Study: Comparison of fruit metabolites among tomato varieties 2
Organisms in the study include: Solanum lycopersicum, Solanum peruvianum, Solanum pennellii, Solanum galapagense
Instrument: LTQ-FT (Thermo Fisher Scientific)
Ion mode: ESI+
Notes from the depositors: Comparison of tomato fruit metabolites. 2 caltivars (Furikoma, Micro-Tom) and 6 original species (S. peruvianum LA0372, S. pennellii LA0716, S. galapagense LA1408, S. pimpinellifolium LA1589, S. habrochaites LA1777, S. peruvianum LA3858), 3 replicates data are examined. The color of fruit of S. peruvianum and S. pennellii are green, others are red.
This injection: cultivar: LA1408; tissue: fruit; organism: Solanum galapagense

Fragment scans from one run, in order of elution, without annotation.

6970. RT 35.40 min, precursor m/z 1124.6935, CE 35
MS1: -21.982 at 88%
m/z 1066.6260/100;1065.6550/44;1106.6936/22;1105.8412/12;995.5991/7

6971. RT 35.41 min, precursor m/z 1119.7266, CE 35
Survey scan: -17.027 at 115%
m/z 1049.8175/100;1102.5813/41;840.0215/32;871.4154/30;959.3329/28;599.5375/26;529.1013/24;1034.1431/9

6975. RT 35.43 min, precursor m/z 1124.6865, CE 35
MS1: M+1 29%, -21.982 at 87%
m/z 1066.6101/100;1065.5918/28;1106.5701/25;995.5879/8;1105.5964/6

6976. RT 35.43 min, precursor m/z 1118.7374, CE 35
m/z 1100.2775/100;870.4813/80;682.3926/62;956.3370/43;764.2740/38;789.2098/25;715.1682/16;837.1548/16

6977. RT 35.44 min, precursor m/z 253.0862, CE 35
m/z 151.0800/100;238.1212/12;225.1088/11;129.1075/8;207.2466/6;238.9795/6;197.1264/5;235.1076/4

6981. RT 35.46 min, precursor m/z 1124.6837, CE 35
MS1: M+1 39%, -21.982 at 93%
m/z 1066.6189/100;1065.6418/41;1106.6165/25;1105.7626/11;995.5653/6

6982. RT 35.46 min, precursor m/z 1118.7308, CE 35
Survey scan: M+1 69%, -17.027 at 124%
m/z 667.5535/100;956.3922/67;584.3468/57;1059.3163/28;870.6932/17

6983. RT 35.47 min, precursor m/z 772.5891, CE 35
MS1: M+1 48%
m/z 631.8458/100;548.5141/43;631.2440/38;492.4528/30;537.4579/29;754.3289/27;502.5430/26;560.5811/22;674.7711/18;479.2593/16;293.2924/15;449.4378/15;723.2535/14;660.8069/14

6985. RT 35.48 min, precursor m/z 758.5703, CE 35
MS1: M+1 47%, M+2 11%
m/z 496.5474/100;502.4817/40;575.1184/22;429.1734/15;616.6855/14;478.2621/13;596.1927/8;509.8145/8;722.3537/4;443.3702/4

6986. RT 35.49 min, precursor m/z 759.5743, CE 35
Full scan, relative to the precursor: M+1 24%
m/z 496.2825/100;502.2814/66;478.3285/43;497.4340/40;520.0716/27;741.0438/20;630.1761/14;575.7953/14;713.3642/11;727.4544/11;544.3867/9;471.4661/8;464.3234/7;521.3631/7

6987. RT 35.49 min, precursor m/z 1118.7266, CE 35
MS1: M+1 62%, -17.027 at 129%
m/z 583.5761/100;870.4609/77;756.5051/54;869.3157/33;487.4020/31;913.4868/28;496.2878/27;422.3658/26;1046.1586/24;758.6673/12

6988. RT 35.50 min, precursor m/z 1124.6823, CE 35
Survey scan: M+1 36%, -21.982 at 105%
m/z 1066.5876/100;1065.6343/49;1106.6211/24;1105.7126/13;995.6002/8;1096.5940/5;994.5747/4

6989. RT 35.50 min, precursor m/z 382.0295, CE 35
m/z 314.0164/100;312.9407/6

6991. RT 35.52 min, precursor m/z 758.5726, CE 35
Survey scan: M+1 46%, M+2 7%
m/z 502.3188/100;496.2807/82;478.3906/29;265.2402/22;624.6313/22;726.2271/15;593.3777/15;698.9631/14;722.9881/9;575.8256/7;741.2250/7;440.3185/5;494.3968/4

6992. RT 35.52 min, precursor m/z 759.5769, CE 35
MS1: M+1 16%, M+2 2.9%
m/z 502.3352/100;496.4031/84;503.4653/69;478.4074/58;497.2384/47;479.3220/46;520.4422/36;713.6154/27;505.7050/16;731.2097/11;741.3750/11;716.2113/10;531.9755/8;669.0627/8

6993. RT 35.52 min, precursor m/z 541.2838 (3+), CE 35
m/z 736.4931/100;491.3621/11;509.6727/9;525.6995/5;680.0575/5

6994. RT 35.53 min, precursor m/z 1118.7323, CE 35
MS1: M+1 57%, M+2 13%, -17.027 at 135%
m/z 870.4769/100;729.4826/50;860.2948/47;863.4303/42;916.4242/40;685.4955/27;535.4028/27;900.8394/25;819.5625/22;1043.5742/14

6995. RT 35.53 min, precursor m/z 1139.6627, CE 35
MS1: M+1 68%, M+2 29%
m/z 1081.5159/100;1121.5896/36

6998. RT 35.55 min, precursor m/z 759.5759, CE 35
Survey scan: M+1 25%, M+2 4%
m/z 496.2739/100;503.4352/63;554.1310/61;497.3234/58;478.5531/57;502.4863/32;341.3422/27;420.6520/19;639.1445/18;577.1694/10;712.0808/8;700.6014/7;325.1480/7;575.5284/6

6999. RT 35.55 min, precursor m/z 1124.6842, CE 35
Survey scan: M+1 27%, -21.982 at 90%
m/z 1066.6129/100;1065.6245/44;1106.6160/23;1105.6421/11;995.6355/6;1096.6394/5

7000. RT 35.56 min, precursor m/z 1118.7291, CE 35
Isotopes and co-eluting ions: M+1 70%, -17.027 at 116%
m/z 839.0590/100;1075.1226/99;951.1855/79;826.3805/68;496.6669/36;595.3288/34;912.3737/33;844.3660/21;1100.0789/21;729.2004/19

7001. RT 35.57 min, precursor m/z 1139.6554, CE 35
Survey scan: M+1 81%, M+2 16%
m/z 1081.5239/100;1121.5786/39

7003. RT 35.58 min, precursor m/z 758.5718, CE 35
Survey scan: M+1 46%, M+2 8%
m/z 502.4140/100;496.2949/63;478.2903/55;608.7807/9;575.5381/7;566.5081/6;281.1316/4

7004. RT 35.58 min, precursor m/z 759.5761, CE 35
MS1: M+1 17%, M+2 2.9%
m/z 502.4070/100;478.9016/60;503.3247/42;496.4673/39;575.6122/34;573.2777/30;576.4748/21;741.5124/11;733.2850/10;625.0408/10;497.3763/10;667.7325/9;397.4658/8;441.4877/6

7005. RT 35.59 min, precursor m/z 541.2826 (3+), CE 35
m/z 736.5370/100;491.2820/13;509.6879/9;680.0569/5;497.7997/4

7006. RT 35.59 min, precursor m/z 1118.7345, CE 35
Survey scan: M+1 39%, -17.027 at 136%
m/z 1060.4270/100;682.0810/96;583.3704/85;870.2673/82;984.4226/57;521.2326/43;661.5815/31;869.4708/27;1100.5282/23;557.5292/22;759.3409/20

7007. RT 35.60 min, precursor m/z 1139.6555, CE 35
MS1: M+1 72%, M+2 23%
m/z 1081.5559/100;1121.5625/35;1010.4771/5

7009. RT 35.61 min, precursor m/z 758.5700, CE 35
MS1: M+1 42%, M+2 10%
m/z 502.3258/100;496.2246/78;478.4328/61;575.3586/56;560.3353/40;731.5900/29;644.2219/23;740.4979/21;484.9727/20;641.3656/20;476.4199/14;421.8560/8;443.3140/8;520.2288/6

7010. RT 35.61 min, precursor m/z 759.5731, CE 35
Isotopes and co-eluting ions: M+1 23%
m/z 496.2974/100;479.2862/85;478.3788/64;741.0691/58;576.4239/55;502.4565/54;503.5322/50;497.0552/42;575.6517/31;643.3361/24;327.2348/20;587.6299/17;712.9794/15;232.8964/11

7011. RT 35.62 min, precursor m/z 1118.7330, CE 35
m/z 902.1974/100;609.1718/83;1061.6646/65;598.8906/62;928.5333/51;1005.5393/27;682.7709/25

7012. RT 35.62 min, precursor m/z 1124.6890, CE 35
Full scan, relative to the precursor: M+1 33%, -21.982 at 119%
m/z 1066.6124/100;1065.6271/39;1106.6289/25;1105.7693/9;995.6720/7

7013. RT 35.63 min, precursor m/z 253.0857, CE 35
m/z 151.0593/100;235.1918/16;225.1959/14;207.1060/9;152.0393/8;168.9949/7;167.0675/7;179.1893/6;123.1414/6;129.1648/6;111.0283/5;243.7863/5;197.1333/5

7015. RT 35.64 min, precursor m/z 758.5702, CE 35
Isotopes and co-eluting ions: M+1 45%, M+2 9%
m/z 496.2339/100;502.3486/85;478.4211/61;340.9508/19;575.4255/18;375.8289/7

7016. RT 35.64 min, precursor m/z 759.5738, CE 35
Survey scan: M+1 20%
m/z 502.4765/100;478.3490/56;497.2632/55;496.4185/40;479.2995/37;503.4902/27;740.2250/24;520.5446/24;575.6729/24;740.9634/13;521.1963/8;576.7057/7;366.7408/7;305.1967/7

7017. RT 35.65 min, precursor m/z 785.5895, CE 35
m/z 767.2697/100;502.4653/83;473.1932/78;726.4910/69;600.4280/56;475.4283/41;771.2217/40;484.3010/38;553.2001/30;622.4000/28;550.2981/28;505.6963/28;735.4225/27;616.0953/25

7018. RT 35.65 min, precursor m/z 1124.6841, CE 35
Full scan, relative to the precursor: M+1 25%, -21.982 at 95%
m/z 1066.6062/100;1065.6497/67;1106.6279/25;1105.6650/14;995.6111/7;994.5881/6;1038.5847/5;1096.6899/5

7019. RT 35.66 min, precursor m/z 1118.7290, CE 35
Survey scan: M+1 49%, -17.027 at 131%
m/z 830.0522/100;1100.8635/38;956.7329/38;485.9026/32;609.6538/26;730.3200/15;628.6962/14;869.2617/13;459.3056/11

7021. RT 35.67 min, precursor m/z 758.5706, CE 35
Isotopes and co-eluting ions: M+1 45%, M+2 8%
m/z 502.3984/100;478.5005/54;496.2853/46;714.0020/37;740.2137/18

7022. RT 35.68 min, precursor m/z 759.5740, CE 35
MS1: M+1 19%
m/z 502.4753/100;496.4561/93;503.4707/61;478.3117/47;656.7783/19;520.1517/17;667.2055/14;688.6509/14;577.0094/14;393.2430/13;700.6045/13;497.3466/12;576.3749/12;479.6983/12

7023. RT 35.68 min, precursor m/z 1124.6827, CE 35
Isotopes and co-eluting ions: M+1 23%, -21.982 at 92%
m/z 1066.5997/100;1065.6484/33;1106.6439/26;1105.7410/9;995.6211/6

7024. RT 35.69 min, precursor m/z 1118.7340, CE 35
m/z 967.4224/100;985.8813/59;577.9686/51;870.2457/43;855.1848/30;1056.2990/30;1053.9490/27;850.0326/22;1033.1266/21;962.8688/18;1090.1212/17;892.2437/16;770.5002/12;1059.1719/12

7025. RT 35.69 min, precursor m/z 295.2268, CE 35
m/z 277.1946/100

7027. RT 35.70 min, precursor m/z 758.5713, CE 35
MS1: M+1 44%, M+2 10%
m/z 502.3419/100;496.2252/34;740.0839/11;573.4065/10;478.7209/10;601.2615/10;503.9250/9;575.4876/8;549.4276/8;400.2733/6;477.8732/6;617.7416/5

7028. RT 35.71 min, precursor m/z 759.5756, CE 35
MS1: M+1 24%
m/z 496.2848/100;479.3379/90;503.4413/68;502.3694/61;662.8631/54;741.4406/50;497.1789/49;653.3368/48;575.3541/31;576.6542/21;520.4740/19;716.1052/12;690.4503/7;647.2886/7

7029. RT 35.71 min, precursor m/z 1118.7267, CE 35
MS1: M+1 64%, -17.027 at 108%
m/z 676.3157/100;793.5433/81;1002.6653/77;788.2037/49;1058.6130/40;992.0156/28;870.2961/28;751.3553/27;989.0063/26;604.2188/24

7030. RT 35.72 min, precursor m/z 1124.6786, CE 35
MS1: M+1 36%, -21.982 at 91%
m/z 1066.6261/100;1065.7644/46;1106.6437/26;1105.7919/11;995.5742/6

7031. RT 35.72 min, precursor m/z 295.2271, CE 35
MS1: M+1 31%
m/z 277.2278/100

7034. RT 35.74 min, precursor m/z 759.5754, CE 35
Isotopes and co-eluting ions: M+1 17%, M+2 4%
m/z 496.2921/100;502.3574/70;503.5473/67;479.2789/50;478.3616/35;713.5688/22;497.3163/17;685.3226/14;260.2195/12;575.3083/11;545.3843/9;700.0858/6;237.1183/5;520.4272/5

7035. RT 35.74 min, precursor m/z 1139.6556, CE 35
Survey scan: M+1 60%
m/z 1081.5244/100;1121.5560/41

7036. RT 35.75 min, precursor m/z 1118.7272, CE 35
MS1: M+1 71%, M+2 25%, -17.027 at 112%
m/z 869.3147/100;1100.1056/34;793.0933/17;870.3167/7

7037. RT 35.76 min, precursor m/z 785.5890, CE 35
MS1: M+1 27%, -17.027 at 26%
m/z 502.3831/100;623.4496/54;505.4015/52;478.3226/42;455.2137/29;315.2827/29;503.2553/28;687.3531/25;657.4518/25;511.7567/23;553.8625/17;749.6451/16;492.7368/16;767.1281/14

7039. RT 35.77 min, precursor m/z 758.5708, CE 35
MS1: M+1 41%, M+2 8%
m/z 502.3118/100;478.2861/32;496.3408/23;532.1071/15;443.5352/12;659.7108/12;575.6661/7;684.3467/6;573.2833/4

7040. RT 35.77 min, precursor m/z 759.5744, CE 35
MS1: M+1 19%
m/z 502.5118/100;503.4364/74;496.4110/73;741.3555/39;497.3175/36;744.2009/25;422.0374/16;589.8329/12;479.8497/11;326.9796/4

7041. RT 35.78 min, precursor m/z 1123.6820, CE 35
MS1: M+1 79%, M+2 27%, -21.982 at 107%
m/z 1066.6443/100;1106.6426/26;1065.9069/18;995.5555/7;1096.5378/4

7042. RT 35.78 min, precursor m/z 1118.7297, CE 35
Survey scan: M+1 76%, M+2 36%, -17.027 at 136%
m/z 1100.7322/100;838.5791/73;794.6997/66;869.3881/31;650.7524/30;1059.3712/27;666.1326/23

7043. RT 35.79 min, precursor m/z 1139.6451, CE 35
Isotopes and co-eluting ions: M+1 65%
m/z 1081.5239/100;1121.5714/39

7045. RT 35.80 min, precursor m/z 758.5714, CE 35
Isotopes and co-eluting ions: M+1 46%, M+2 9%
m/z 502.4212/100;496.3464/98;478.4896/81;573.5285/50;740.3249/39;520.5694/31;616.2306/31;519.9611/30;289.3130/24;418.9569/12;722.3752/7;589.3887/6

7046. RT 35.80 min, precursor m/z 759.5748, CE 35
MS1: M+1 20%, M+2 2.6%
m/z 496.2394/100;502.3754/49;478.2349/33;503.3094/29;497.2866/23;479.3646/19;750.7368/15;575.6691/15;615.5756/12;741.4473/12;313.2849/11;548.9819/11;722.6346/8;701.6004/7

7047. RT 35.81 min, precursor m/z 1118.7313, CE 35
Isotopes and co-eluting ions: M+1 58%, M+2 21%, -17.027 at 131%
m/z 685.5212/100;1072.5270/65;869.6293/65;860.7550/39;665.3488/36;1076.1195/27;777.2905/20

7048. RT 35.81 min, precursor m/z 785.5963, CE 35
m/z 559.1334/100;502.6959/84;767.2393/61;455.1526/60;570.9272/38;600.3868/34;406.2225/32;503.4476/29;725.7224/28;376.1228/27;449.3624/24;521.7308/23;528.8760/20;480.2032/16
